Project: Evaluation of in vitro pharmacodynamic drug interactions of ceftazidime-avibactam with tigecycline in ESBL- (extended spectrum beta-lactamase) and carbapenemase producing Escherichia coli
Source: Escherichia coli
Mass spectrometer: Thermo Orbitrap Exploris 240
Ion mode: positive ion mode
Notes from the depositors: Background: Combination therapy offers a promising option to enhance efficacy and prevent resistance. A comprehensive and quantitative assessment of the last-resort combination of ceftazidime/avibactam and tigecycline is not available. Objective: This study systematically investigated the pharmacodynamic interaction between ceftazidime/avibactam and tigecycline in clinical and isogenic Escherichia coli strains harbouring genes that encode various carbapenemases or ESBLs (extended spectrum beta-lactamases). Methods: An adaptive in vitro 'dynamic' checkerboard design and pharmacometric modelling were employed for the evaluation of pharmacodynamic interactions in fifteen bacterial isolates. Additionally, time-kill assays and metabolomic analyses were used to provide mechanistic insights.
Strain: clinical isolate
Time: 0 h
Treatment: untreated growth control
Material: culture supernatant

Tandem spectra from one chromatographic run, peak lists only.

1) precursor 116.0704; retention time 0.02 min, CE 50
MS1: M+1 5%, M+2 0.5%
strong (>30%): 70.0650
medium (5-30%): 116.0705

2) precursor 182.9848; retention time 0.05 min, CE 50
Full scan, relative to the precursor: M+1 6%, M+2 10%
strong (>30%): 56.9422 70.0652 72.0809 84.0445 84.0808 86.0970 97.9683 113.9637 134.9218

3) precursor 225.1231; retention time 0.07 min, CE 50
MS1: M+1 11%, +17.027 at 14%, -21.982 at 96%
strong (>30%): 84.0442 86.0967 98.0602 111.0553 197.1304 225.1252
medium (5-30%): 70.0654 83.0600 86.0605

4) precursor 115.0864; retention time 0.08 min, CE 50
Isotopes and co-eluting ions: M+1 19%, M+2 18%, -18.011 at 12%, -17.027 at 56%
strong (>30%): 70.0650
medium (5-30%): 115.0867
weak (<5%): 97.0759

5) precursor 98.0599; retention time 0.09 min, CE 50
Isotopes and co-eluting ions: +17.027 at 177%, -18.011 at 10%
strong (>30%): 70.0650 98.0598

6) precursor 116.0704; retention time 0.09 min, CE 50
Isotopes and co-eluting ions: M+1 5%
strong (>30%): 70.0650
medium (5-30%): 116.0705

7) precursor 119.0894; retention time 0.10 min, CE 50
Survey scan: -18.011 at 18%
strong (>30%): 72.0808 73.0840
medium (5-30%): 78.9293 85.9350

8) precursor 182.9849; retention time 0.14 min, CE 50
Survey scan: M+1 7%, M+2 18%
strong (>30%): 70.0652 72.0808 84.0444 84.0811 86.9365 113.9638
medium (5-30%): 56.9422 117.1311 169.7932

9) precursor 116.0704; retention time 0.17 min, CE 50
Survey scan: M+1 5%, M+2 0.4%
strong (>30%): 70.0650
medium (5-30%): 116.0705

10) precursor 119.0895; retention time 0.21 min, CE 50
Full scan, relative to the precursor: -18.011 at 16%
strong (>30%): 73.0842 83.2088 103.0545
medium (5-30%): 48.8841 70.0754 95.5332 97.3762 102.6125

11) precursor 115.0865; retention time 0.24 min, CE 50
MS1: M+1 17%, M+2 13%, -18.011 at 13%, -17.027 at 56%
strong (>30%): 70.0650
medium (5-30%): 115.0868
weak (<5%): 50.6123

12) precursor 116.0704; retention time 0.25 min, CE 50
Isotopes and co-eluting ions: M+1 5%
strong (>30%): 70.0650
medium (5-30%): 116.0706

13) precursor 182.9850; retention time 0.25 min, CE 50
strong (>30%): 56.9424 70.0651 72.0807 77.0859 86.0963 90.0707 97.9689 113.9637 173.0725

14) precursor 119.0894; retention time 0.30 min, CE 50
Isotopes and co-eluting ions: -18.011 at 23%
strong (>30%): 40.8530 43.1490 46.1428 51.1887 56.0495 56.1614 65.3989 73.0841 79.2082 80.4480

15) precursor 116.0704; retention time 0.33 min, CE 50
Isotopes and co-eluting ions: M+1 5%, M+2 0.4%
strong (>30%): 70.0650
medium (5-30%): 116.0705

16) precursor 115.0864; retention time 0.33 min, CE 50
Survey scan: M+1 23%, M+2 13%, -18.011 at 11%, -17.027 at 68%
strong (>30%): 70.0650
medium (5-30%): 115.0866

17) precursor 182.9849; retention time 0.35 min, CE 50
strong (>30%): 70.0651 72.0807 84.0445 84.0805

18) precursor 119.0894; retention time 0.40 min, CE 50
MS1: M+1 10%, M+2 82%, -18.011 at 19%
strong (>30%): 47.6660 55.8138 69.6940 73.0841 76.5308 91.0542 91.7333

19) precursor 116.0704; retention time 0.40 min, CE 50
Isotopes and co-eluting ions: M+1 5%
strong (>30%): 70.0650
medium (5-30%): 116.0705

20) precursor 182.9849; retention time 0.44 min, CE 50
strong (>30%): 70.0653 72.0809 84.0807 116.8776 155.1192

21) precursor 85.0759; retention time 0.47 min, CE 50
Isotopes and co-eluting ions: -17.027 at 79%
strong (>30%): 50.9450 85.0764

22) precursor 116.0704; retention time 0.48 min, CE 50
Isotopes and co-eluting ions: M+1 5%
strong (>30%): 70.0650
medium (5-30%): 116.0705

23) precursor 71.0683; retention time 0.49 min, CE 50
strong (>30%): 71.0683
medium (5-30%): 54.4083 67.1519

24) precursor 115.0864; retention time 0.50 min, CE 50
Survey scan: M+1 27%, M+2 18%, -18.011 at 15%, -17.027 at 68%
strong (>30%): 70.0650
medium (5-30%): 115.0866
weak (<5%): 97.0763

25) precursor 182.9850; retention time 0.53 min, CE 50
strong (>30%): 46.9772 62.9722 70.0651 72.0808 74.9163 84.0444 115.0525

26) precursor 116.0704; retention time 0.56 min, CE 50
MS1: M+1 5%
strong (>30%): 70.0650
medium (5-30%): 116.0705

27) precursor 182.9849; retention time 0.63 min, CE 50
strong (>30%): 52.0144 70.0650 72.0808 84.0444 106.1130 163.9348

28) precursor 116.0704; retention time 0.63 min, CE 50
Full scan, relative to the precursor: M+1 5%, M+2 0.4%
strong (>30%): 70.0650
medium (5-30%): 116.0705

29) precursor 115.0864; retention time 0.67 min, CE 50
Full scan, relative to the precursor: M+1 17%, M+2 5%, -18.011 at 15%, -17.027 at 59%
strong (>30%): 70.0650
weak (<5%): 115.0864

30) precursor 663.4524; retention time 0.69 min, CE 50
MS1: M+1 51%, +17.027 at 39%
strong (>30%): 327.0779 383.1407 439.2032 495.2657
medium (5-30%): 91.0542 147.1167 251.0467 551.3281
weak (<5%): 153.0697 233.0362
